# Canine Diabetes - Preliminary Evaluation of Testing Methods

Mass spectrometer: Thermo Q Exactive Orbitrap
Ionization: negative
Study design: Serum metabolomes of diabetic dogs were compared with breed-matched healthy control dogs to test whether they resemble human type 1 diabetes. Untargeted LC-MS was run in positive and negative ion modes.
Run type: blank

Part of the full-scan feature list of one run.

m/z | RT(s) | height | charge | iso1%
730.7944 | 39 | 3.7e4 | - | -
230.9754 | 39 | 3.4e4 | - | -
760.8521 | 39 | 3.4e4 | - | -
558.8806 | 39 | 3.3e4 | - | -
348.8932 | 39 | 3.3e4 | - | -
734.8275 | 39 | 3.3e4 | - | -
508.8682 | 39 | 3.1e4 | - | -
167.9913 | 39 | 3.1e4 | - | -
670.8524 | 39 | 3.0e4 | - | -
582.8838 | 39 | 3.0e4 | - | -
672.8586 | 39 | 2.8e4 | - | -
858.8315 | 39 | 2.8e4 | - | -
390.9013 | 39 | 2.7e4 | - | -
398.8927 | 39 | 2.7e4 | - | -
694.8793 | 39 | 2.7e4 | - | -
552.8699 | 39 | 2.6e4 | - | -
282.9211 | 39 | 2.5e4 | - | -
786.8174 | 39 | 2.3e4 | - | -
232.9868 | 39 | 2.3e4 | - | -
500.8209 | 39 | 2.2e4 | - | -
660.7945 | 39 | 2.2e4 | - | -
410.8647 | 39 | 2.1e4 | - | -
800.7980 | 39 | 2.1e4 | - | -
474.8968 | 39 | 2.1e4 | - | -
104.9536 | 39 | 1.3e5 | - | -
114.9362 | 39 | 1.1e5 | - | -
530.8657 | 39 | 9.9e4 | - | -
236.9159 | 39 | 8.9e4 | - | -
264.9341 | 39 | 8.2e4 | - | -
332.9217 | 39 | 7.8e4 | - | -
400.9091 | 39 | 7.6e4 | - | -
376.9030 | 39 | 7.4e4 | - | -
380.9294 | 39 | 7.3e4 | - | -
336.9409 | 39 | 6.8e4 | - | -
172.9701 | 39 | 6.8e4 | - | -
528.8492 | 39 | 6.3e4 | - | -
604.8753 | 39 | 5.2e4 | - | -
512.8788 | 39 | 4.4e4 | - | -
211.9811 | 39 | 4.4e4 | - | -
578.8672 | 39 | 4.3e4 | - | -
140.9805 | 39 | 4.0e4 | - | -
254.9265 | 39 | 4.0e4 | - | -
280.9057 | 39 | 3.9e4 | - | -
470.9255 | 39 | 3.8e4 | - | -
238.9128 | 39 | 3.7e4 | - | -
466.8809 | 39 | 3.6e4 | - | -
646.8525 | 39 | 3.1e4 | - | -
138.9648 | 39 | 3.0e4 | - | -
590.8167 | 39 | 2.9e4 | - | -
206.9520 | 39 | 2.8e4 | - | -
438.8633 | 39 | 2.8e4 | - | -
534.8680 | 39 | 2.8e4 | - | -
524.8171 | 39 | 2.5e4 | - | -
804.8112 | 39 | 2.0e4 | - | -
240.9278 | 39 | 1.2e5 | - | -
304.9030 | 39 | 1.1e5 | - | -
378.9180 | 39 | 1.0e5 | - | -
262.9185 | 39 | 6.1e4 | - | -
216.9391 | 39 | 5.9e4 | - | -
330.9060 | 39 | 5.8e4 | - | -
184.9702 | 39 | 5.8e4 | - | -
199.9811 | 39 | 4.3e4 | - | -
244.9286 | 39 | 4.3e4 | - | -
358.9474 | 39 | 4.0e4 | - | -
664.8474 | 39 | 3.8e4 | - | -
582.8483 | 39 | 3.4e4 | - | -
250.9420 | 39 | 3.1e4 | - | -
214.9340 | 39 | 2.8e4 | - | -
440.8891 | 39 | 2.8e4 | - | -
526.8361 | 39 | 2.7e4 | - | -
328.9180 | 39 | 2.2e4 | - | -
574.8415 | 39 | 2.1e4 | - | -
296.8900 | 39 | 2.0e4 | - | -
370.9010 | 39 | 1.9e4 | - | -
444.8908 | 39 | 4.9e4 | - | -
458.8463 | 39 | 4.4e4 | - | -
306.9008 | 39 | 3.6e4 | - | -
362.9193 | 39 | 2.5e4 | - | -
359.9257 | 39 | 2.2e4 | - | -
274.9397 | 39 | 2.0e4 | - | -
128.0352 | 39 | 1.9e4 | - | -
232.9441 | 40 | 4.7e4 | - | -
128.9596 | 40 | 4.5e4 | - | -
150.9414 | 40 | 4.4e4 | - | -
372.8921 | 40 | 2.4e4 | - | -
456.8574 | 40 | 6.7e4 | - | -
286.9337 | 40 | 2.5e4 | - | -
152.9386 | 40 | 2.1e4 | - | -
126.9439 | 40 | 2.0e4 | - | -
260.9187 | 40 | 2.4e4 | - | -
164.9916 | 40 | 2.1e4 | - | -
314.8590 | 40 | 1.9e4 | - | -
208.9466 | 41 | 4.6e4 | - | -
192.9287 | 41 | 2.7e4 | - | -
308.8636 | 41 | 1.9e4 | - | -
97.0039 | 41 | 4.5e4 | - | -
300.8893 | 41 | 3.7e4 | - | -
330.9228 | 41 | 2.3e4 | - | -
336.8586 | 41 | 2.0e4 | - | -
398.7979 | 41 | 3.3e4 | - | -
246.8713 | 41 | 2.3e4 | - | -
300.9126 | 41 | 4.4e4 | - | -
316.8737 | 41 | 4.1e4 | - | -
286.9506 | 41 | 2.5e4 | - | -
402.8326 | 41 | 2.3e4 | - | -
278.9298 | 41 | 1.3e5 | - | -
418.9041 | 41 | 8.9e4 | 1 | 25
219.9625 | 41 | 7.6e4 | - | -
230.9554 | 41 | 5.0e4 | - | -
233.9237 | 41 | 4.4e4 | - | -
228.9405 | 41 | 4.3e4 | - | -
148.9546 | 41 | 4.0e4 | - | -
94.9803 | 41 | 2.9e4 | - | -
256.9550 | 41 | 2.7e4 | - | -
240.9452 | 41 | 2.6e4 | - | -
234.9216 | 41 | 2.5e4 | - | -
102.0194 | 41 | 2.4e4 | - | -
263.9530 | 41 | 2.3e4 | - | -
370.8677 | 42 | 7.7e4 | 1 | 24
286.9114 | 42 | 7.1e4 | - | -
356.9070 | 42 | 6.7e4 | 1 | 23
296.9405 | 42 | 5.8e4 | - | -
386.8392 | 42 | 4.1e4 | - | -
346.8792 | 42 | 3.9e4 | - | -
256.9197 | 42 | 3.7e4 | - | -
478.8741 | 42 | 3.6e4 | - | -
376.8153 | 42 | 3.4e4 | - | -
262.8537 | 42 | 3.2e4 | - | -
340.8350 | 42 | 2.9e4 | - | -
288.9091 | 42 | 2.7e4 | - | -
360.8786 | 42 | 2.5e4 | - | -
340.8701 | 42 | 2.3e4 | - | -
168.8361 | 42 | 2.2e4 | - | -
408.8231 | 42 | 2.2e4 | - | -
84.9507 | 42 | 1.3e5 | - | -
173.9572 | 42 | 1.2e5 | - | -
272.8824 | 42 | 9.9e4 | - | -
210.9313 | 42 | 7.9e4 | - | -
292.8909 | 42 | 6.3e4 | 1 | 12
220.9592 | 42 | 5.1e4 | - | -
187.9048 | 42 | 4.9e4 | - | -
154.9472 | 42 | 3.8e4 | - | -
312.8978 | 42 | 3.2e4 | - | -
209.9340 | 42 | 2.5e4 | - | -
312.8563 | 42 | 2.1e4 | - | -
115.0400 | 42 | 2.1e4 | - | -
350.8596 | 42 | 2.1e4 | - | -
146.0094 | 42 | 2.0e4 | - | -
248.9187 | 42 | 2.0e4 | - | -
368.9021 | 42 | 1.9e4 | - | -
400.8968 | 42 | 1.3e5 | 1 | 26
89.0238 | 42 | 1.1e5 | - | -
102.9485 | 42 | 9.5e4 | - | -
231.8945 | 42 | 9.4e4 | - | -
114.0196 | 42 | 5.2e4 | - | -
189.9152 | 42 | 4.6e4 | - | -
376.8936 | 42 | 4.5e4 | - | -
123.9463 | 42 | 2.8e4 | - | -
117.0193 | 42 | 2.4e4 | - | -
274.8801 | 42 | 2.4e4 | - | -
142.9273 | 42 | 2.1e4 | - | -
149.0089 | 42 | 1.9e4 | - | -
240.9107 | 42 | 1.1e5 | - | -
222.9353 | 42 | 7.0e4 | - | -
84.0086 | 42 | 6.9e4 | - | -
100.9879 | 42 | 6.0e4 | - | -
311.9013 | 42 | 4.5e4 | - | -
132.0301 | 42 | 3.9e4 | - | -
170.8332 | 42 | 3.7e4 | - | -
320.9024 | 42 | 3.5e4 | - | -
183.9129 | 42 | 2.3e4 | - | -
334.8433 | 43 | 5.3e4 | - | -
466.8129 | 43 | 5.2e4 | - | -
231.9553 | 43 | 4.6e4 | - | -
259.8618 | 43 | 1.9e4 | - | -
227.9003 | 43 | 2.5e4 | - | -
288.9495 | 43 | 4.2e4 | - | -
255.8221 | 43 | 5.4e4 | - | -
257.8190 | 43 | 4.9e4 | - | -
210.9721 | 43 | 4.4e4 | - | -
259.8160 | 43 | 1.9e4 | - | -
187.8609 | 43 | 2.6e4 | - | -
101.0071 | 43 | 2.0e4 | - | -
88.9650 | 44 | 1.3e5 | - | -
236.9684 | 44 | 2.3e4 | - | -
260.9695 | 44 | 2.2e4 | - | -
214.8605 | 44 | 3.1e4 | - | -
310.8570 | 44 | 2.7e4 | - | -
136.9322 | 44 | 2.7e4 | - | -
154.8984 | 44 | 2.0e4 | - | -
89.0094 | 44 | 1.3e5 | - | -
268.8791 | 44 | 4.7e4 | - | -
146.9233 | 44 | 4.0e4 | - | -
248.8868 | 44 | 2.5e4 | - | -
316.8546 | 44 | 2.5e4 | - | -
94.9246 | 44 | 2.4e4 | - | -
412.7936 | 44 | 2.3e4 | - | -
170.8707 | 44 | 1.1e5 | - | -
82.9713 | 44 | 9.4e4 | - | -
172.8677 | 44 | 6.6e4 | - | -
